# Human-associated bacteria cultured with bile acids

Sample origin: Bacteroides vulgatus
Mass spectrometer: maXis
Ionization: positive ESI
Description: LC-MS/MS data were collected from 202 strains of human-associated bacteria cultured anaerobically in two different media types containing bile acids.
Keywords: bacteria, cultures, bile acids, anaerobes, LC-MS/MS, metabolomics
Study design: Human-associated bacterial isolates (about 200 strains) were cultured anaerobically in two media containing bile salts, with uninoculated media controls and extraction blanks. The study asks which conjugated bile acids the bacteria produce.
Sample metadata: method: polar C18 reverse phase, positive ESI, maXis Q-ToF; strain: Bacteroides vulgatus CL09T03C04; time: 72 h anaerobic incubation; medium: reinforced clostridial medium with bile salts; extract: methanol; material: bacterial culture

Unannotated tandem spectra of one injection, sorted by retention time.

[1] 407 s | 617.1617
strong (>30%): 455.987 477.991 540.004 557.164 558.162
medium (5-30%): 351.960 393.965 475.993 558.020 614.175

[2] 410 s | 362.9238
strong (>30%): 90.977 158.963 184.887
medium (5-30%): 95.087 197.126 207.210 349.212 360.319 360.368 361.146

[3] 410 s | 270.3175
strong (>30%): 270.316
medium (5-30%): 102.129 186.223 187.225
weak (<5%): 85.103 100.073 148.117 159.051 164.933 210.098

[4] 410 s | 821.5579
strong (>30%): 184.072 821.551
medium (5-30%): 226.959 310.932 378.839 416.045 431.281 479.114 515.907 567.137

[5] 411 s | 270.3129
strong (>30%): 186.221 270.316
medium (5-30%): 102.130 142.162 168.092 187.225 214.083
weak (<5%): 103.130 185.095 242.248

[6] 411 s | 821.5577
strong (>30%): 821.557
medium (5-30%): 158.967 174.960 242.942 310.926 431.276 435.015 506.334 743.635 762.572

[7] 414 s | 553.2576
strong (>30%): 553.255
medium (5-30%): 90.976 419.190 550.628
weak (<5%): 211.038 216.925 381.120 437.266 438.268 551.636

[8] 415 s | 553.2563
strong (>30%): 553.256
medium (5-30%): 158.963 419.185 550.627 551.637
weak (<5%): 111.047 128.955 216.919 236.140 416.290

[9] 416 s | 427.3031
strong (>30%): 90.977 158.964 427.304
medium (5-30%): 121.027 127.113 184.887 226.951 256.259 302.157 425.294

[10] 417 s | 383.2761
strong (>30%): 383.279
medium (5-30%): 107.087 151.111 184.896 223.097 269.231 295.189 295.241 343.154 381.306

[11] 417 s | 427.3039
strong (>30%): 90.976 158.963 425.291 427.302
medium (5-30%): 83.049 89.966 171.010 226.954 227.065 409.103

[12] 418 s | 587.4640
strong (>30%): 83.060
medium (5-30%): 84.063
weak (<5%): 242.938 252.876 256.981 449.295 453.262 527.377 528.399 584.390

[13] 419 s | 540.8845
strong (>30%): 200.952
medium (5-30%): 90.976 158.962 226.953 256.262 257.267 282.281 284.277 311.294 336.924

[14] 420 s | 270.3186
strong (>30%): 186.223 270.316
medium (5-30%): 102.128 187.227
weak (<5%): 88.075 106.066 121.100 124.085 158.105 227.078

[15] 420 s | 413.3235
strong (>30%): 413.325
medium (5-30%): 90.974 185.888 213.267 218.911 240.923 301.994 308.842 346.155 350.719

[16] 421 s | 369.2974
strong (>30%): 369.298
medium (5-30%): 85.100 131.041 144.101 145.031 184.895 212.057 294.328 311.052 331.255

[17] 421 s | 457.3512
strong (>30%): 457.352
medium (5-30%): 182.896 184.888 185.895 192.922 253.879 436.235 455.275 455.339
weak (<5%): 236.137

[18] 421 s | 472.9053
strong (>30%): 200.952 471.330
medium (5-30%): 90.977 135.002 199.988 202.954 225.886 226.954 359.195 417.276

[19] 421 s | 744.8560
strong (>30%): 83.061 200.952 336.929
medium (5-30%): 128.952 226.950 320.856 404.916 435.420 453.246 742.826
